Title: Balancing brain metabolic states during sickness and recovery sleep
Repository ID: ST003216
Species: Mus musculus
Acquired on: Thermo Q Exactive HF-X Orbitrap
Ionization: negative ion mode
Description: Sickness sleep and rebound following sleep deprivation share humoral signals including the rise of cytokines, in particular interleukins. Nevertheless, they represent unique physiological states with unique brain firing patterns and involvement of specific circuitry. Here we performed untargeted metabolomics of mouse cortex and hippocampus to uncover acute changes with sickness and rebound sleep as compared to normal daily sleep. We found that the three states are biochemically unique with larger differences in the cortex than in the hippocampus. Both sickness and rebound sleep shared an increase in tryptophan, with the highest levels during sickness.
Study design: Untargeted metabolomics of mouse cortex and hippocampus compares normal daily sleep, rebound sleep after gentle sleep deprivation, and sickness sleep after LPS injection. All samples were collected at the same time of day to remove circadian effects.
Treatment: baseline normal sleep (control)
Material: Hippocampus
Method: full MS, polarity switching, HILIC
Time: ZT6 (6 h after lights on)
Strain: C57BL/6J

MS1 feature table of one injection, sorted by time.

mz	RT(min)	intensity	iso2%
176.9394	10.05	3.6e5	-
143.0345	10.05	3.0e5	-
398.8851	10.07	1.3e6	-
326.9880	10.07	9.3e5	-
141.0190	10.07	8.6e5	-
202.9318	10.07	5.2e5	-
113.0241	10.07	4.6e5	-
176.9545	10.07	4.4e5	-
397.8887	10.07	4.3e5	-
496.8622	10.07	3.9e5	-
194.9529	10.07	3.8e5	-
298.8576	10.07	3.7e5	-
233.1541	10.07	3.3e5	-
225.0611	10.07	3.3e5	-
115.0761	10.09	4.4e6	-
512.8216	10.09	4.3e6	-
219.1749	10.09	3.8e6	-
87.0449	10.09	3.5e6	-
89.0242	10.09	2.6e6	-
610.7989	10.09	1.1e6	-
179.0355	10.09	7.2e5	-
135.9447	10.09	6.5e5	-
159.0295	10.09	4.3e5	-
156.9457	10.11	4.7e6	-
157.1229	10.11	3.9e6	-
93.0343	10.11	3.9e6	-
254.9127	10.11	3.4e6	-
334.8788	10.11	3.2e6	-
129.0918	10.11	2.6e6	-
216.9279	10.11	2.0e6	-
272.9330	10.11	1.9e6	-
236.9022	10.11	1.3e6	-
285.0182	10.11	1.0e6	-
308.0567	10.11	8.1e5	-
412.8813	10.11	8.0e5	-
370.9095	10.11	7.9e5	-
394.8550	10.11	5.9e5	-
178.9512	10.11	4.7e5	-
266.9670	10.11	4.0e5	-
284.0218	10.11	3.8e5	-
412.8689	10.11	3.0e5	-
135.0186	10.12	2.5e6	-
314.9047	10.12	1.1e6	-
121.0655	10.12	3.2e5	-
436.8268	10.12	3.1e5	-
133.0014	10.14	3.4e6	-
133.0255	10.14	1.8e6	-
321.0626	10.14	8.6e5	-
478.9209	10.14	4.9e5	-
198.9174	10.14	3.1e5	-
93.0343	10.16	4.1e6	-
356.9985	10.16	3.0e6	-
237.9800	10.16	5.5e5	-
261.0374	10.16	5.2e5	-
454.9752	10.16	5.1e5	-
561.1431	10.16	3.3e5	-
316.9534	10.16	3.2e5	-
207.1021	10.16	3.0e5	-
230.9905	10.18	2.3e6	-
238.9764	10.18	2.1e6	-
274.0246	10.18	1.3e6	34
290.9808	10.18	4.8e5	-
72.9929	10.18	4.3e5	-
316.9632	10.18	4.1e5	-
386.9685	10.18	3.7e5	-
252.9725	10.18	3.5e5	-
519.0508	10.18	3.3e5	-
132.5682	10.18	3.0e5	-
89.0242	10.20	4.2e6	-
143.1073	10.20	3.4e6	-
308.9911	10.20	7.3e5	-
560.1392	10.22	1.5e6	-
73.0293	10.24	2.6e6	-
221.0596	10.24	1.9e6	-
71.0137	10.24	1.1e6	-
231.1344	10.24	8.0e5	-
121.0291	10.26	4.0e6	-
93.0011	10.26	7.7e5	-
266.0875	10.26	5.2e5	-
565.0108	10.26	3.1e5	-
129.0918	10.27	2.2e6	-
319.0363	10.27	4.0e5	-
93.0343	10.29	3.8e6	-
112.0513	10.29	2.2e6	-
207.0141	10.29	1.2e6	-
189.0512	10.29	6.0e5	-
135.0184	10.31	5.0e5	-
168.9903	10.33	1.1e6	-
121.0291	10.35	3.7e6	-
196.8944	10.35	3.2e6	-
289.0324	10.35	3.1e6	-
207.0141	10.35	1.6e6	-
535.0363	10.35	5.1e5	-
387.0091	10.35	4.0e5	-
434.9853	10.35	3.3e5	-
174.9466	10.37	1.5e6	-
166.9932	10.37	1.1e6	-
205.0348	10.37	9.3e5	-
219.1749	10.39	3.3e6	-
73.0293	10.39	2.5e6	-
319.0427	10.39	2.5e6	-
152.9859	10.39	6.1e5	-
314.8795	10.39	4.6e5	-
417.0196	10.39	3.3e5	-
116.9282	10.41	1.3e6	-
294.9147	10.41	3.5e5	-
282.0195	10.43	9.0e5	-
152.9859	10.43	6.6e5	-
265.1472	10.44	4.1e5	-
93.0343	10.46	4.3e6	-
219.1749	10.46	3.2e6	-
174.0403	10.46	2.8e6	-
129.0917	10.46	2.5e6	-
289.1147	10.48	6.7e5	-
241.0113	10.48	6.5e5	-
89.0242	10.50	1.3e6	-
80.9744	10.50	7.3e5	-
121.0291	10.52	3.8e6	-
138.0193	10.52	3.7e6	-
426.0213	10.52	1.3e6	-
425.0798	10.52	6.5e5	-
252.4900	10.52	5.1e5	-
603.9646	10.52	3.0e5	-
115.0761	10.54	4.7e6	-
101.0605	10.54	4.2e6	-
429.0866	10.54	3.0e6	10
180.5212	10.54	1.1e6	-
527.9567	10.54	9.5e5	-
263.4746	10.54	7.9e5	-
460.0268	10.54	6.0e5	-
527.9692	10.54	5.1e5	-
73.0293	10.56	3.0e6	-
93.0011	10.56	6.8e5	-
538.0137	10.56	6.8e5	-
725.1082	10.56	3.4e5	-
384.0318	10.56	3.0e5	-
219.1749	10.58	3.6e6	-
314.8890	10.58	7.3e5	-
536.0677	10.58	4.6e5	-
170.9965	10.58	3.9e5	-
103.9986	10.58	3.6e5	-
89.0242	10.61	2.2e6	-
196.8943	10.63	2.2e6	-
241.0589	10.63	1.2e6	-
194.9053	10.65	1.9e6	-
274.8716	10.65	5.3e5	-
96.9599	10.65	4.5e5	-
219.1748	10.67	3.6e6	-
356.9985	10.67	3.0e6	3
174.0405	10.67	2.6e6	-
275.0879	10.67	1.4e6	-
336.9990	10.67	9.0e5	-
416.9652	10.67	8.5e5	-
378.9803	10.67	5.1e5	-
476.9416	10.67	3.5e5	-
519.0510	10.69	4.5e6	3
116.9282	10.69	2.1e6	-
179.0556	10.69	1.9e6	-
358.9469	10.69	1.2e6	-
199.0008	10.69	3.4e5	-
281.0037	10.69	3.3e5	-
456.9673	10.69	3.1e5	-
313.0033	10.71	5.2e5	-
165.0401	10.73	3.3e6	-
563.1120	10.73	3.0e6	-
209.0297	10.73	2.1e6	-
325.0645	10.73	4.6e5	-
202.9875	10.73	3.7e5	-
401.0592	10.75	3.4e6	-
434.9853	10.75	3.3e6	-
234.9228	10.75	1.5e6	-
146.0455	10.75	8.4e5	-
96.0088	10.75	6.3e5	-
94.9897	10.75	6.2e5	-
403.0074	10.75	5.8e5	-
401.0500	10.75	5.2e5	-
151.5393	10.75	4.8e5	-
489.0751	10.76	1.2e6	-
130.0323	10.76	1.1e6	-
374.8652	10.76	8.5e5	-
548.8653	10.76	5.7e5	-
252.9334	10.76	3.9e5	-
402.0099	10.76	3.3e5	-
184.9851	10.78	3.4e6	-
275.8813	10.78	5.9e5	-
536.9125	10.82	6.2e5	-
238.9073	10.84	5.8e5	-
230.9644	10.84	5.4e5	-
173.9487	10.86	4.3e6	-
106.9644	10.86	4.1e6	-
87.7318	10.86	3.9e6	-
548.8530	10.86	3.9e6	-
174.2839	10.86	2.4e6	-
175.6321	10.86	2.4e6	-
966.7946	10.86	1.9e6	-
78.9531	10.86	1.1e6	-
196.9145	10.86	1.0e6	-
131.7222	10.86	9.0e5	-
131.7237	10.86	7.6e5	-
76.9796	10.86	7.3e5	-
